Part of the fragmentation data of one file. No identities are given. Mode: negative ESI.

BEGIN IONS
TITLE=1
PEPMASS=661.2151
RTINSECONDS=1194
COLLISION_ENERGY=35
542.268 203
541.265 999
486.283 36
END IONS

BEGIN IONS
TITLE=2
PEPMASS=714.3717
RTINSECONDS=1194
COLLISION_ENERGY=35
697.364 201
696.360 999
685.123 140
684.116 142
656.120 261
655.112 271
654.350 138
653.373 155
652.370 748
634.359 140
594.177 227
539.342 189
539.249 193
538.339 892
END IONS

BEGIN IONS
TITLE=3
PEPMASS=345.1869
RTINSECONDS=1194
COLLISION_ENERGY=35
327.208 151
327.174 730
309.162 134
285.160 566
269.199 142
269.163 202
265.167 106
265.132 310
256.063 135
253.167 102
175.040 254
157.027 358
129.030 170
113.033 999
END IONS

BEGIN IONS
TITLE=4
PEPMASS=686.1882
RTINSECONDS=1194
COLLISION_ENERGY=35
655.188 39
641.185 178
640.181 999
596.192 21
595.180 207
594.176 802
588.106 38
565.261 21
END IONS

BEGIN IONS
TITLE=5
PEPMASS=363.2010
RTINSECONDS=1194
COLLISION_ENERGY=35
345.187 280
344.897 44
318.096 151
303.174 55
277.048 126
193.054 95
188.156 78
187.152 999
175.042 185
157.029 135
141.142 65
139.017 58
129.032 46
113.035 226
END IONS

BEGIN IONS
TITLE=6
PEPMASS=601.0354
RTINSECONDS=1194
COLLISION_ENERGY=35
522.073 201
521.070 999
493.122 32
413.003 131
END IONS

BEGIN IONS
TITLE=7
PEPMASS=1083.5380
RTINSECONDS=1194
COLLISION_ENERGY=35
542.268 154
541.265 999
END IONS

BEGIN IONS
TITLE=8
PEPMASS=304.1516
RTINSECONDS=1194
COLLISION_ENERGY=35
304.151 377
285.234 35
285.197 20
261.137 39
240.183 61
238.167 21
225.098 61
224.086 22
175.041 30
174.973 152
124.019 999
113.035 69
106.991 248
END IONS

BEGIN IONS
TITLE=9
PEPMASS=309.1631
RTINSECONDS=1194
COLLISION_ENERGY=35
235.119 122
217.107 24
192.128 93
191.124 999
124.018 29
END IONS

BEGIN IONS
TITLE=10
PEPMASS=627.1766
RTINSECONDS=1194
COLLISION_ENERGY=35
188.010 32
187.006 999
END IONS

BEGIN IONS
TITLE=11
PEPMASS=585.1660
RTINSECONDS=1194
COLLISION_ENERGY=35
506.121 31
506.050 163
505.048 507
397.992 29
396.990 143
317.033 20
188.010 42
187.006 999
END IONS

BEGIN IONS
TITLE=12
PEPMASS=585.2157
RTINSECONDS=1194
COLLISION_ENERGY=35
506.164 25
506.093 87
505.091 254
397.023 71
188.024 60
187.020 999
END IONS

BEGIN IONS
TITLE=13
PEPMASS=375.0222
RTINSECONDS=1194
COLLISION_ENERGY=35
357.191 70
357.155 193
346.133 427
332.048 340
313.183 85
313.163 112
286.040 82
285.042 71
267.031 236
199.133 203
187.007 999
175.025 74
124.007 103
113.024 84
END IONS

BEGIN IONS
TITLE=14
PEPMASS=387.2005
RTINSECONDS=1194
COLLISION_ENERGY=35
369.260 107
369.224 122
369.187 172
343.206 48
325.194 60
307.108 86
307.026 70
212.154 100
211.151 999
193.051 175
187.022 94
175.038 594
157.026 49
113.032 460
END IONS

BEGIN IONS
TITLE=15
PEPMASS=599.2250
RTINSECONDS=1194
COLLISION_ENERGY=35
569.169 42
564.250 86
563.247 477
545.236 131
542.268 95
541.265 390
534.240 211
533.236 999
531.221 37
521.236 167
504.229 97
503.226 440
479.228 189
187.007 45
END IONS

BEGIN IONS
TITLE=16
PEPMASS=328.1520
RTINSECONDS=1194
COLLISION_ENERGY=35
328.151 71
270.103 62
269.096 112
249.098 43
248.077 21
187.022 22
124.017 999
106.988 51
END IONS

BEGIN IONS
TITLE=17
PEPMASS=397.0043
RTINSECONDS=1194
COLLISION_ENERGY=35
187.016 999
END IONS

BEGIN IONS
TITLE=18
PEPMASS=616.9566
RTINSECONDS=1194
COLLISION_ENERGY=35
538.000 186
536.997 999
536.002 35
428.939 51
187.006 26
END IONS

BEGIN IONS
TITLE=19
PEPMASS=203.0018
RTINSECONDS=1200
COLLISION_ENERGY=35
122.990 999
80.960 96
80.009 34
79.896 25
END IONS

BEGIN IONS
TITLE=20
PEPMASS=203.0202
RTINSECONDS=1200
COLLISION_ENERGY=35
188.100 48
185.134 26
184.892 46
175.055 139
173.006 37
159.059 24
140.128 416
139.124 72
139.051 105
124.058 48
123.055 999
80.971 211
79.963 228
END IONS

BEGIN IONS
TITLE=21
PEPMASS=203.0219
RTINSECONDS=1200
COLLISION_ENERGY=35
123.007 999
80.966 25
80.931 21
79.953 123
END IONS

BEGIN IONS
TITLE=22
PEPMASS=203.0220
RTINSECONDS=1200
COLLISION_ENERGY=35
124.040 47
123.042 999
80.953 23
80.917 25
79.929 126
END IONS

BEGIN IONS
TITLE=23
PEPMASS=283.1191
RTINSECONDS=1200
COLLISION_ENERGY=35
240.096 30
240.073 27
239.118 999
END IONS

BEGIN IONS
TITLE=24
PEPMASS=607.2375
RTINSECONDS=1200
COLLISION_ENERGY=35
571.112 26
562.234 120
562.100 35
561.231 687
547.239 34
539.249 59
532.224 219
531.221 999
521.223 58
518.107 28
517.103 132
501.210 42
464.040 34
431.098 43
END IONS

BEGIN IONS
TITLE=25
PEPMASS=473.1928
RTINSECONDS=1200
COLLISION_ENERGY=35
455.179 94
298.147 150
297.143 999
253.150 21
175.044 73
END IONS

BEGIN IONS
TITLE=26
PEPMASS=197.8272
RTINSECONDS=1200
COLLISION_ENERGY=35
179.088 162
169.089 182
162.855 999
160.857 372
154.077 783
154.040 110
153.107 413
152.910 280
151.076 219
140.060 422
135.094 113
127.063 422
74.032 127
72.052 69
END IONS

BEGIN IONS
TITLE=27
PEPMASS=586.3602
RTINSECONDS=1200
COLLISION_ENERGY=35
568.349 83
566.224 36
512.323 80
457.300 175
456.296 999
412.242 31
411.238 208
410.229 37
337.202 108
299.889 29
282.179 21
281.176 153
257.080 36
187.007 23
END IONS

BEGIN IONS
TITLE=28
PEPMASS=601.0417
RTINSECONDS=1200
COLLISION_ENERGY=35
521.935 234
521.015 999
412.949 39
412.940 38
END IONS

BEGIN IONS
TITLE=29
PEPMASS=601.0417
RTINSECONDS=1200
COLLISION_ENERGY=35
521.959 220
521.003 999
412.940 36
412.927 35
END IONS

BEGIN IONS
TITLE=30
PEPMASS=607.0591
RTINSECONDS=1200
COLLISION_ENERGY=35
397.947 133
396.995 999
END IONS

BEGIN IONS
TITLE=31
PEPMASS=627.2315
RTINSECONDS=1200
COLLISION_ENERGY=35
548.182 760
548.049 63
547.040 56
521.087 260
520.078 227
452.118 83
451.113 422
425.150 34
417.087 53
188.025 72
187.022 999
END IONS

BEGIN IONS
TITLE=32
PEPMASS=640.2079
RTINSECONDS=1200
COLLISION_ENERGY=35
623.325 22
623.181 24
622.322 110
595.185 29
578.333 39
565.301 31
563.158 111
465.304 187
464.301 999
187.006 332
END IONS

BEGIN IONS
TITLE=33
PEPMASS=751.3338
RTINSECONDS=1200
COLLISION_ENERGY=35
542.207 201
541.185 999
END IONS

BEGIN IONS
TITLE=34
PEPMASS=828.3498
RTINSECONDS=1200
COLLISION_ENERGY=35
748.992 827
747.997 820
653.066 279
641.335 212
641.085 186
640.333 999
640.082 391
618.955 824
617.957 496
616.955 220
538.997 429
538.000 533
536.998 416
397.003 542
END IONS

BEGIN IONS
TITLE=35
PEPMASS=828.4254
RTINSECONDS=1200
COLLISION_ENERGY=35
749.060 578
748.065 681
653.126 999
652.128 366
641.142 339
640.392 433
640.140 751
639.139 307
619.011 639
618.015 422
539.048 375
538.050 402
537.048 290
397.041 435
END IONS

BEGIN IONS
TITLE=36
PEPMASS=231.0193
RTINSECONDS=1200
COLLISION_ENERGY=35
152.058 71
151.054 999
150.070 24
110.986 88
END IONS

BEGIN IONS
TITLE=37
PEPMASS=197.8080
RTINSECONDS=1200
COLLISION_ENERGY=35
162.839 999
160.842 377
154.062 125
154.025 31
153.128 39
153.092 115
152.895 272
151.061 77
140.046 73
127.051 68
107.049 30
END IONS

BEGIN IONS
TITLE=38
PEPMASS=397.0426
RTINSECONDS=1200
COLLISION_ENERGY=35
187.006 999
END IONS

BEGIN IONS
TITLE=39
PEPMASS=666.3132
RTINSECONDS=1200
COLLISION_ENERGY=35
649.305 198
648.301 999
630.152 186
607.295 42
606.291 194
604.312 103
594.175 76
592.348 114
553.302 47
490.280 47
472.269 52
463.233 76
407.280 52
202.072 86
END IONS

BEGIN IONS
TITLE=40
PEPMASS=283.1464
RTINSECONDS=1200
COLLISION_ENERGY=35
240.155 117
239.151 999
END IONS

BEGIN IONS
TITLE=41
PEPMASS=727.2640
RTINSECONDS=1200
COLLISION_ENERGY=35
683.235 46
643.296 22
619.205 38
551.212 44
540.252 214
539.249 999
507.258 23
491.121 26
464.040 83
385.168 23
257.079 34
END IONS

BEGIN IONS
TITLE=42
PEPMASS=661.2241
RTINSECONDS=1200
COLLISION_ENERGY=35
644.365 42
602.352 78
565.356 68
553.156 27
486.331 153
474.194 114
473.191 527
468.318 30
188.031 68
187.027 999
END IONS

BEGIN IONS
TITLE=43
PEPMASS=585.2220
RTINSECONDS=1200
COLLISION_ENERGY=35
565.277 48
506.099 151
505.154 90
505.099 340
476.197 31
427.081 53
409.263 25
397.133 55
397.029 115
188.030 59
187.027 999
END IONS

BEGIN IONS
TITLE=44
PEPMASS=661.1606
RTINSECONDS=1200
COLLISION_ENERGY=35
553.101 33
486.283 43
474.148 89
473.144 499
188.010 57
187.006 999
END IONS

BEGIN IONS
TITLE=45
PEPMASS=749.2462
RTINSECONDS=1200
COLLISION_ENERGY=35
540.252 180
539.249 999
END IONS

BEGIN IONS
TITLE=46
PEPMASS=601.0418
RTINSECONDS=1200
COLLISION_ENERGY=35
522.079 202
521.076 999
413.009 142
END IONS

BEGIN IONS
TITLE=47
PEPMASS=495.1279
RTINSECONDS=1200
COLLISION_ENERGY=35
320.098 50
320.057 25
319.093 999
297.112 24
END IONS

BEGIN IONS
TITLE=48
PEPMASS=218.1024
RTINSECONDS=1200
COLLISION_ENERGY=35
175.111 88
174.108 999
139.052 23
138.076 26
137.073 105
117.081 28
80.972 20
79.964 28
END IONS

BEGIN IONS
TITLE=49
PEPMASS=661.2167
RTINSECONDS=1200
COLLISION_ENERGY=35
644.359 104
618.378 52
602.344 186
565.348 162
544.334 41
486.323 374
484.307 28
474.187 114
473.184 545
468.311 88
466.295 35
464.339 50
188.023 67
187.020 999
END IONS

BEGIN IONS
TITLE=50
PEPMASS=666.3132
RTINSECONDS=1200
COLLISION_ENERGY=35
649.305 209
648.301 999
631.139 229
630.136 906
629.140 208
628.137 767
606.291 183
604.312 120
594.173 87
593.164 110
593.098 146
592.347 140
592.160 215
463.232 84
END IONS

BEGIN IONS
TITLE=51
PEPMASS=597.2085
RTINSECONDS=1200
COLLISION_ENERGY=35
567.153 84
553.195 63
540.252 46
539.248 192
535.185 40
532.223 203
531.220 999
501.214 68
476.152 38
451.163 36
421.261 45
420.240 50
257.079 40
187.007 74
END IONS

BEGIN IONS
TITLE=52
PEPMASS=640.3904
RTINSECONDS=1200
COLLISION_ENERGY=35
623.380 24
622.377 95
578.383 32
565.350 27
465.345 214
464.341 999
END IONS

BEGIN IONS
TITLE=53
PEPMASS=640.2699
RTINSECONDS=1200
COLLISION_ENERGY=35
623.386 29
622.382 112
578.389 38
565.356 33
563.213 50
560.181 26
465.351 208
464.347 999
187.028 309
END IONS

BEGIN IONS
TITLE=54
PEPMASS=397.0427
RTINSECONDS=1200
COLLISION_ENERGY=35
187.039 999
END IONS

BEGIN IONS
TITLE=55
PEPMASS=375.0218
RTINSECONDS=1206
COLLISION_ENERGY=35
358.134 30
357.193 32
330.142 38
306.936 93
295.048 27
286.041 49
285.042 48
267.031 141
266.964 45
247.118 89
199.133 44
193.035 35
188.009 55
187.006 999
END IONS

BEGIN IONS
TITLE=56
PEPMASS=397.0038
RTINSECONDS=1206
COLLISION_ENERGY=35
188.010 37
187.006 999
END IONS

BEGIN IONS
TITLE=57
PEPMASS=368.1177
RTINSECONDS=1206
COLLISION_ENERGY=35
289.089 165
288.082 999
END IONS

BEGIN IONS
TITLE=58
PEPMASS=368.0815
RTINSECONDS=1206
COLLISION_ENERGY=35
289.060 139
288.097 999
END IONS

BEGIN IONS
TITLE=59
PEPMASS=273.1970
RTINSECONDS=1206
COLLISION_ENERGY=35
256.188 113
255.184 999
237.172 71
211.190 82
193.178 377
193.105 106
193.069 103
191.089 101
175.166 200
159.060 113
155.122 229
135.058 113
129.068 134
113.071 67
END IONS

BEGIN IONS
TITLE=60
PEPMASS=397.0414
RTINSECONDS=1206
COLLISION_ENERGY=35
188.029 57
187.025 999
END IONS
